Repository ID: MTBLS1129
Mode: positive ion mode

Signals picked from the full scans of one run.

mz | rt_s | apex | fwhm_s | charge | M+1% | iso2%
655.990 | 254 | 2.4e4 | 2 | - | - | -
651.681 | 254 | 2.4e4 | 2 | - | - | -
571.608 | 254 | 2.4e4 | 2 | - | - | -
577.731 | 254 | 2.3e4 | 2 | - | - | -
571.237 | 254 | 2.2e4 | 2 | - | - | -
566.231 | 254 | 2.2e4 | 2 | - | - | -
561.596 | 254 | 2.0e4 | 2 | - | - | -
651.831 | 254 | 1.9e4 | 2 | - | - | -
576.492 | 254 | 1.5e4 | 2 | - | - | -
656.837 | 255 | 4.3e4 | 2 | - | - | -
651.259 | 255 | 2.8e4 | 2 | - | - | -
656.140 | 255 | 2.7e4 | 2 | - | - | -
571.482 | 255 | 2.6e4 | 2 | 2 | 104 | -
656.700 | 255 | 2.6e4 | 2 | - | - | -
577.481 | 255 | 2.6e4 | 2 | - | - | -
755.802 | 255 | 2.6e4 | 3 | - | - | -
656.988 | 255 | 2.6e4 | 2 | - | - | -
663.840 | 255 | 2.5e4 | 2 | - | - | -
651.115 | 255 | 2.3e4 | 2 | - | - | -
657.690 | 255 | 2.1e4 | 2 | - | - | -
583.112 | 255 | 2.1e4 | 2 | - | - | -
763.303 | 255 | 2.1e4 | 2 | - | - | -
575.481 | 255 | 2.0e4 | 3 | - | - | -
577.111 | 255 | 1.9e4 | 2 | - | - | -
583.240 | 255 | 1.9e4 | 2 | - | - | -
770.475 | 255 | 1.8e4 | 3 | - | - | -
588.244 | 255 | 1.8e4 | 2 | - | - | -
582.858 | 255 | 1.8e4 | 2 | - | - | -
763.132 | 255 | 1.6e4 | 2 | - | - | -
656.288 | 255 | 1.5e4 | 2 | - | - | -
594.250 | 255 | 2.1e4 | 2 | - | - | -
582.984 | 255 | 1.8e4 | 2 | 2 | 86 | -
664.535 | 255 | 1.7e4 | 2 | - | - | -
580.239 | 255 | 1.5e4 | 2 | - | - | -
771.475 | 255 | 1.5e4 | 2 | - | - | -
587.867 | 255 | 1.5e4 | 3 | - | - | -
587.248 | 255 | 1.4e4 | 1 | - | - | -
777.981 | 255 | 1.4e4 | 2 | - | - | -
670.689 | 255 | 1.3e4 | 1 | - | - | -
599.255 | 255 | 1.1e4 | 2 | - | - | -
587.995 | 255 | 1.7e4 | 2 | - | - | -
588.487 | 255 | 1.7e4 | 2 | - | - | -
593.374 | 255 | 1.6e4 | 2 | - | - | -
675.849 | 255 | 1.6e4 | 2 | - | - | -
593.496 | 255 | 1.6e4 | 2 | - | - | -
599.494 | 255 | 1.5e4 | 2 | - | - | -
593.250 | 255 | 1.4e4 | 2 | - | - | -
579.858 | 255 | 1.2e4 | 2 | - | - | -
676.260 | 255 | 1.1e4 | 2 | - | - | -
575.236 | 255 | 1.0e4 | 2 | - | - | -
605.254 | 256 | 1.5e4 | 1 | - | - | -
623.727 | 256 | 1.2e4 | 2 | - | - | -
599.748 | 256 | 1.2e4 | 1 | - | - | -
599.004 | 256 | 1.2e4 | 2 | - | - | -
604.629 | 256 | 1.2e4 | 2 | - | - | -
681.997 | 256 | 1.1e4 | 2 | - | - | -
609.875 | 256 | 1.2e4 | 3 | - | - | -
623.888 | 256 | 1.0e4 | 4 | - | - | -
631.231 | 256 | 8.9e3 | 3 | - | - | -
609.381 | 256 | 8.2e3 | 3 | - | - | -
231.907 | 256 | 6.5e3 | 15 | - | - | -
246.244 | 256 | 8.0e4 | 2 | 1 | 13 | -
272.936 | 256 | 8.5e3 | 6 | - | - | -
615.731 | 256 | 7.9e3 | 3 | - | - | -
630.399 | 256 | 7.5e3 | 4 | - | - | -
232.927 | 256 | 7.1e3 | 21 | - | - | -
239.966 | 256 | 6.6e3 | 1 | - | - | -
470.137 | 257 | 1.6e4 | 3 | - | - | -
653.241 | 257 | 8.1e3 | 5 | - | - | -
616.729 | 257 | 8.0e3 | 2 | - | - | -
434.156 | 257 | 7.9e3 | 2 | - | - | -
401.179 | 257 | 7.6e3 | 2 | - | - | -
472.134 | 257 | 1.4e4 | 3 | - | - | -
113.964 | 257 | 1.2e4 | 81 | - | - | -
88.022 | 257 | 8.0e3 | 2 | - | - | -
580.520 | 257 | 7.7e3 | 3 | - | - | -
573.354 | 257 | 6.8e3 | 4 | - | - | -
479.143 | 257 | 2.9e4 | 4 | 1 | 18 | 98
608.219 | 257 | 7.2e3 | 4 | - | - | -
398.343 | 258 | 1.0e4 | 2 | - | - | -
623.718 | 258 | 9.0e3 | 5 | - | - | -
601.706 | 258 | 7.3e3 | 8 | 3 | 59 | -
202.219 | 258 | 6.9e3 | 2 | - | - | -
353.227 | 259 | 6.7e3 | 2 | - | - | -
290.074 | 259 | 7.6e3 | 5 | - | - | -
261.110 | 259 | 3.3e4 | 3 | 1 | 11 | -
184.005 | 259 | 7.6e3 | 3 | - | - | -
199.183 | 261 | 3.6e4 | 3 | 1 | 13 | -
262.236 | 261 | 8.5e3 | 2 | - | - | -
412.285 | 263 | 7.0e4 | 2 | 1 | 24 | -
430.296 | 263 | 5.2e4 | 2 | 1 | 25 | 5
252.636 | 263 | 3.5e4 | 2 | 2 | 31 | -
504.266 | 263 | 2.3e4 | 2 | 1 | 26 | -
488.295 | 263 | 1.8e4 | 2 | 1 | 32 | -
414.298 | 263 | 7.8e3 | 3 | - | - | -
261.110 | 264 | 8.7e4 | 3 | 1 | 12 | -
246.151 | 265 | 1.4e4 | 5 | - | - | -
464.282 | 269 | 7.1e3 | 4 | 1 | 26 | -
298.045 | 271 | 3.4e4 | 1 | - | - | -
279.094 | 271 | 3.0e4 | 1 | 1 | 11 | -
198.940 | 271 | 1.3e4 | 5 | - | - | -
316.055 | 271 | 1.2e4 | 1 | - | - | -
188.919 | 271 | 9.9e3 | 1 | - | - | -
623.056 | 271 | 9.4e3 | 2 | 1 | 24 | -
151.034 | 271 | 7.0e3 | 6 | - | - | -
927.213 | 271 | 8.0e3 | 3 | - | - | -
927.348 | 271 | 8.0e3 | 3 | - | - | -
927.470 | 272 | 8.5e3 | 2 | - | - | -
464.280 | 275 | 6.7e3 | 3 | - | - | -
760.580 | 277 | 8.3e3 | 24 | - | - | -
250.177 | 278 | 6.6e3 | 7 | - | - | -
143.997 | 279 | 2.4e4 | 103 | - | - | -
158.154 | 280 | 8.8e4 | 3 | 1 | 8 | -
239.966 | 280 | 6.7e3 | 5 | - | - | -
128.951 | 280 | 1.1e4 | 115 | - | - | -
448.306 | 281 | 9.0e3 | 2 | - | - | -
158.961 | 281 | 8.2e3 | 30 | - | - | -
271.188 | 282 | 8.7e3 | 3 | - | - | -
225.198 | 283 | 6.4e4 | 3 | 1 | 12 | -
259.124 | 284 | 7.2e3 | 2 | - | - | -
292.153 | 284 | 1.7e4 | 3 | 1 | 14 | -
156.041 | 285 | 8.0e3 | 118 | - | - | -
577.333 | 288 | 9.1e3 | 2 | 1 | 25 | -
355.263 | 290 | 9.9e4 | 2 | 1 | 18 | -
373.273 | 290 | 2.8e4 | 2 | 1 | 23 | -
353.156 | 290 | 1.7e4 | 3 | 1 | 18 | -
224.127 | 290 | 1.1e4 | 2 | - | - | -
244.638 | 290 | 9.9e3 | 2 | 2 | 33 | -
309.132 | 292 | 1.0e5 | 3 | 1 | 11 | 2
475.241 | 292 | 1.0e4 | 2 | 1 | 26 | -
299.183 | 294 | 2.3e4 | 3 | 1 | 13 | -
432.307 | 294 | 1.0e4 | 3 | - | - | -
488.268 | 294 | 1.5e4 | 2 | 1 | 24 | -
472.301 | 294 | 1.4e4 | 2 | - | - | -
244.638 | 294 | 9.1e3 | 3 | 2 | 35 | -
230.249 | 295 | 5.7e4 | 3 | 1 | 13 | -
128.019 | 296 | 8.1e3 | 120 | - | - | -
272.936 | 297 | 7.4e3 | 37 | - | - | -
290.271 | 297 | 8.5e4 | 2 | 1 | 14 | -
272.933 | 298 | 6.9e3 | 5 | - | - | -
239.969 | 298 | 6.8e3 | 3 | - | - | -
130.967 | 299 | 2.2e4 | 76 | - | - | -
288.291 | 299 | 1.2e4 | 3 | 1 | 22 | -
232.929 | 301 | 8.2e4 | 1 | - | - | -
279.096 | 301 | 3.9e4 | 1 | - | - | -
298.044 | 301 | 3.2e4 | 2 | - | - | -
215.922 | 301 | 3.2e4 | 2 | - | - | -
188.920 | 301 | 1.1e4 | 1 | - | - | -
318.877 | 301 | 1.1e4 | 2 | - | - | -
151.036 | 301 | 7.3e3 | 41 | - | - | -
214.090 | 301 | 4.2e4 | 121 | 1 | 11 | -
488.268 | 301 | 2.7e4 | 2 | 1 | 24 | -
472.300 | 301 | 2.2e4 | 2 | 1 | 25 | 7
432.309 | 301 | 2.2e4 | 3 | 1 | 26 | -
244.638 | 301 | 1.5e4 | 3 | 2 | 27 | -
167.013 | 301 | 1.4e4 | 113 | - | - | -
265.153 | 301 | 1.0e4 | 3 | 2 | 33 | -
254.249 | 302 | 8.2e3 | 2 | - | - | -
200.238 | 304 | 1.0e5 | 2 | 1 | 12 | -
142.977 | 304 | 2.9e4 | 121 | - | - | -
272.933 | 304 | 7.3e3 | 3 | - | - | -
288.291 | 305 | 5.2e4 | 3 | 1 | 17 | -
535.205 | 306 | 4.8e4 | 3 | 1 | 21 | 107
526.198 | 306 | 7.7e3 | 3 | 1 | 32 | 86
318.106 | 308 | 1.3e4 | 5 | 1 | 17 | 47
254.246 | 309 | 9.8e3 | 3 | 1 | 15 | -
214.252 | 309 | 2.0e4 | 3 | - | - | -
255.945 | 311 | 1.2e4 | 106 | - | - | -
327.179 | 311 | 1.3e4 | 3 | 1 | 15 | -
288.291 | 312 | 7.7e3 | 2 | - | - | -
230.249 | 313 | 2.3e4 | 3 | 1 | 16 | -
184.003 | 313 | 1.1e4 | 105 | - | - | -
112.978 | 313 | 1.0e4 | 121 | - | - | -
158.961 | 316 | 9.2e3 | 83 | - | - | -
839.463 | 317 | 7.5e3 | 3 | - | - | -
97.992 | 318 | 3.6e4 | 120 | - | - | -
174.129 | 319 | 9.7e4 | 3 | 1 | 11 | -
280.263 | 319 | 3.4e4 | 2 | 1 | 16 | -
123.040 | 319 | 1.0e4 | 121 | - | - | -
387.323 | 320 | 4.6e4 | 2 | 1 | 21 | 3
324.235 | 320 | 2.0e4 | 2 | 1 | 19 | -
110.009 | 322 | 1.4e4 | 106 | - | - | -
272.936 | 324 | 6.9e3 | 5 | - | - | -
437.194 | 325 | 2.3e4 | 3 | 1 | 21 | -
453.167 | 325 | 6.8e3 | 3 | - | - | -
239.966 | 325 | 7.9e3 | 88 | 1 | 18 | -
415.211 | 325 | 7.2e3 | 3 | 1 | 25 | -
429.368 | 326 | 2.0e4 | 3 | 1 | 22 | -
268.264 | 326 | 7.3e3 | 2 | - | - | -
346.199 | 327 | 1.5e4 | 3 | 1 | 19 | -
159.076 | 327 | 1.5e4 | 3 | - | - | -
307.129 | 327 | 1.4e4 | 2 | 1 | 14 | -
521.216 | 327 | 8.8e3 | 3 | 1 | 29 | -
238.112 | 327 | 5.2e4 | 3 | 2 | 22 | -
459.465 | 327 | 4.8e4 | 3 | 1 | 5 | -
325.139 | 327 | 1.5e4 | 2 | 1 | 19 | -
482.319 | 327 | 1.2e4 | 3 | 1 | 23 | -
230.122 | 327 | 1.0e4 | 3 | - | - | -
459.632 | 327 | 8.1e3 | 2 | - | - | -
288.200 | 328 | 1.4e4 | 4 | 1 | 18 | -
